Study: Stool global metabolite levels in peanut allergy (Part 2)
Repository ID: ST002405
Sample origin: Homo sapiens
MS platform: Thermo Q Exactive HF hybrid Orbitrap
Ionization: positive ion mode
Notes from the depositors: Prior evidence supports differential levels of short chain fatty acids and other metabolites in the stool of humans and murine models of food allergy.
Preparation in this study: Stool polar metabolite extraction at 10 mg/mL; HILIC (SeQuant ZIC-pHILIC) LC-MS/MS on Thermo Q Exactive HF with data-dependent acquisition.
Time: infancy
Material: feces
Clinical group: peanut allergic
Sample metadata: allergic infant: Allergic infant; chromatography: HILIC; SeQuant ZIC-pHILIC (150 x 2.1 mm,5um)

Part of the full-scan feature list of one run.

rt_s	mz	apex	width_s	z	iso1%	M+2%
208	187.108	1.3e5	7	-	-	-
208	233.102	1.2e5	11	-	-	-
208	453.355	1.1e5	12	-	-	-
208	453.361	1.0e5	18	-	-	-
208	253.143	1.0e5	21	-	-	-
208	250.129	9.9e4	13	-	-	-
209	470.382	7.8e5	12	1	22	-
209	357.278	7.8e5	9	1	20	-
209	592.320	6.1e5	15	1	19	-
209	236.129	5.3e5	11	-	-	-
209	232.155	5.2e5	11	-	-	-
209	301.204	5.0e5	11	-	-	-
209	320.168	4.7e5	15	-	-	-
209	491.285	4.5e5	11	-	-	-
209	270.192	3.9e5	11	-	-	-
209	393.154	3.8e5	11	-	-	-
209	305.115	3.2e5	9	-	-	-
209	484.361	3.2e5	11	-	-	-
209	123.092	3.0e5	11	-	-	-
209	305.231	3.0e5	11	-	-	-
209	158.118	2.7e5	13	-	-	-
209	417.339	1.7e5	11	-	-	-
209	362.173	1.6e5	7	-	-	-
209	151.123	1.6e5	13	-	-	-
209	253.165	1.6e5	11	-	-	-
209	327.200	1.5e5	7	-	-	-
209	185.118	1.5e5	35	-	-	-
209	399.328	1.5e5	14	-	-	-
209	399.324	1.5e5	16	-	-	-
209	418.188	1.4e5	14	-	-	-
209	386.292	1.3e5	13	-	-	-
209	239.140	1.3e5	21	-	-	-
209	181.123	1.3e5	7	-	-	-
209	315.136	1.3e5	17	-	-	-
209	255.135	1.2e5	13	-	-	-
209	362.253	1.2e5	7	-	-	-
209	500.357	1.1e5	18	-	-	-
209	342.266	1.0e5	11	-	-	-
209	667.361	9.9e4	7	-	-	-
211	392.315	6.2e5	11	1	29	-
211	407.281	6.0e5	9	-	-	-
211	283.175	5.8e5	7	-	-	-
211	372.212	4.3e5	9	-	-	-
211	372.214	4.2e5	9	-	-	-
211	158.082	4.1e5	23	-	-	-
211	389.268	3.1e5	7	-	-	-
211	305.118	3.0e5	9	-	-	-
211	457.370	2.2e5	20	-	-	-
211	407.238	2.1e5	13	-	-	-
211	353.246	2.1e5	11	-	-	-
211	315.133	1.8e5	18	-	-	-
211	303.190	1.6e5	13	-	-	-
211	358.281	1.5e5	9	-	-	-
211	226.108	1.4e5	11	-	-	-
211	201.076	1.3e5	9	-	-	-
211	262.165	1.3e5	15	-	-	-
211	403.319	1.1e5	11	-	-	-
213	300.342	8.1e5	8	-	-	-
213	257.150	7.2e5	13	-	-	-
213	639.458	6.7e5	8	1	48	-
213	817.582	5.4e5	8	-	-	-
213	314.233	5.3e5	8	-	-	-
213	128.107	5.2e5	9	-	-	-
213	407.277	4.9e5	9	-	-	-
213	898.569	4.9e5	8	-	-	-
213	246.153	4.8e5	9	-	-	-
213	832.594	4.4e5	8	1	63	-
213	795.426	4.2e5	9	1	32	-
213	356.243	3.8e5	9	-	-	-
213	469.269	3.4e5	9	-	-	-
213	240.152	3.4e5	8	-	-	-
213	234.134	3.3e5	20	-	-	-
213	312.217	3.3e5	9	-	-	-
213	469.264	3.2e5	8	-	-	-
213	335.128	3.2e5	6	-	-	-
213	463.258	3.1e5	9	-	-	-
213	463.253	2.9e5	11	-	-	-
213	368.216	2.9e5	11	-	-	-
213	370.151	2.9e5	8	-	-	-
213	503.254	2.8e5	11	-	-	-
213	209.139	2.5e5	11	-	-	-
213	319.128	2.2e5	23	-	-	-
213	864.655	2.2e5	8	-	-	-
213	469.355	2.2e5	16	-	-	-
213	303.136	2.2e5	16	-	-	-
213	269.149	2.1e5	15	-	-	-
213	571.305	2.1e5	8	-	-	-
213	277.121	1.9e5	9	-	-	-
213	321.147	1.9e5	9	-	-	-
213	267.122	1.7e5	8	-	-	-
213	346.196	1.7e5	8	-	-	-
213	371.256	1.7e5	11	-	-	-
213	607.314	1.6e5	8	-	-	-
213	503.248	1.6e5	18	-	-	-
213	260.150	1.5e5	15	-	-	-
213	338.232	1.5e5	13	-	-	-
213	398.290	1.4e5	8	-	-	-
213	336.216	1.4e5	9	-	-	-
213	819.590	1.2e5	6	-	-	-
213	403.323	1.2e5	13	-	-	-
213	226.165	1.2e5	8	-	-	-
215	277.201	7.5e5	8	-	-	-
215	176.107	7.4e5	9	-	-	-
215	358.257	5.8e5	13	-	-	-
215	316.187	5.5e5	11	-	-	-
215	204.087	5.0e5	11	-	-	-
215	336.167	4.9e5	13	-	-	-
215	272.168	4.2e5	16	1	25	-
215	187.145	3.6e5	16	-	-	-
215	356.265	3.5e5	15	-	-	-
215	293.165	3.4e5	13	-	-	-
215	233.121	3.3e5	11	-	-	-
215	374.275	3.3e5	13	-	-	-
215	192.123	3.1e5	15	-	-	-
215	402.283	2.8e5	8	-	-	-
215	398.218	2.8e5	11	-	-	-
215	370.148	2.6e5	9	-	-	-
215	241.180	2.5e5	13	-	-	-
215	220.101	2.5e5	13	-	-	-
215	291.102	2.4e5	11	-	-	-
215	415.254	2.2e5	19	-	-	-
215	646.416	2.1e5	11	-	-	-
215	223.169	2.1e5	9	-	-	-
215	391.283	2.1e5	16	-	-	-
215	262.128	2.0e5	11	-	-	-
215	321.144	2.0e5	9	-	-	-
215	220.061	1.9e5	9	-	-	-
215	433.264	1.9e5	9	-	-	-
215	290.143	1.8e5	6	-	-	-
215	120.081	1.6e5	13	-	-	-
215	166.087	1.6e5	34	-	-	-
215	238.107	1.5e5	18	-	-	-
215	172.133	1.4e5	28	-	-	-
215	332.216	1.4e5	14	-	-	-
215	288.190	1.3e5	22	-	-	-
215	412.304	1.2e5	15	-	-	-
215	201.113	1.2e5	15	-	-	-
215	247.166	1.2e5	13	-	-	-
215	269.151	1.2e5	16	-	-	-
215	878.672	1.1e5	8	-	-	-
217	511.287	5.9e5	16	1	24	-
217	336.164	5.0e5	22	-	-	-
217	304.165	5.0e5	22	1	30	-
217	208.097	4.8e5	18	-	-	-
217	292.174	4.7e5	16	2	26	-
217	302.231	4.7e5	11	-	-	-
217	280.156	4.4e5	9	2	31	-
217	637.442	3.9e5	23	1	47	-
217	163.097	2.5e5	17	-	-	-
217	153.103	2.3e5	16	-	-	-
217	293.162	2.2e5	13	-	-	-
217	257.095	2.2e5	15	-	-	-
217	332.220	2.1e5	11	-	-	-
217	195.088	2.1e5	16	-	-	-
217	469.350	1.8e5	16	-	-	-
217	330.227	1.7e5	16	-	-	-
217	307.165	1.7e5	11	-	-	-
217	291.099	1.6e5	23	-	-	-
217	336.128	1.6e5	25	-	-	-
217	288.193	1.5e5	22	-	-	-
217	256.145	1.5e5	14	-	-	-
217	239.138	1.4e5	26	-	-	-
217	285.132	1.3e5	14	-	-	-
217	398.214	1.2e5	22	-	-	-
217	358.206	1.2e5	16	-	-	-
217	486.382	1.0e5	18	-	-	-
217	400.268	1.0e5	8	-	-	-
217	328.186	9.9e4	20	-	-	-
219	511.282	6.3e5	17	1	22	-
219	302.170	5.8e5	45	-	-	-
219	116.071	3.1e5	11	-	-	-
219	249.126	2.7e5	18	-	-	-
219	513.298	2.1e5	14	-	-	-
219	188.081	1.8e5	39	-	-	-
219	512.285	1.5e5	17	-	-	-
219	431.280	1.1e5	22	-	-	-
219	183.066	1.0e5	19	-	-	-
219	226.108	9.8e4	14	-	-	-
221	447.226	2.8e5	85	1	42	-
221	120.081	1.5e5	20	-	-	-
222	173.075	5.6e5	12	-	-	-
222	152.129	4.2e5	23	-	-	-
222	292.175	4.2e5	10	2	30	-
222	257.129	4.1e5	19	-	-	-
222	225.124	3.9e5	20	-	-	-
222	162.113	3.0e5	14	-	-	-
222	291.138	2.8e5	12	-	-	-
222	280.156	1.5e5	13	-	-	-
222	292.674	1.5e5	23	-	-	-
222	425.239	1.4e5	16	-	-	-
222	336.130	1.3e5	12	-	-	-
222	259.166	1.3e5	12	-	-	-
222	165.066	1.1e5	16	-	-	-
224	286.200	7.6e5	16	-	-	-
224	300.340	4.1e5	18	-	-	-
224	214.107	3.4e5	28	-	-	-
224	165.048	3.2e5	11	-	-	-
224	355.264	2.7e5	14	-	-	-
224	369.116	2.5e5	27	-	-	-
224	88.076	2.5e5	25	-	-	-
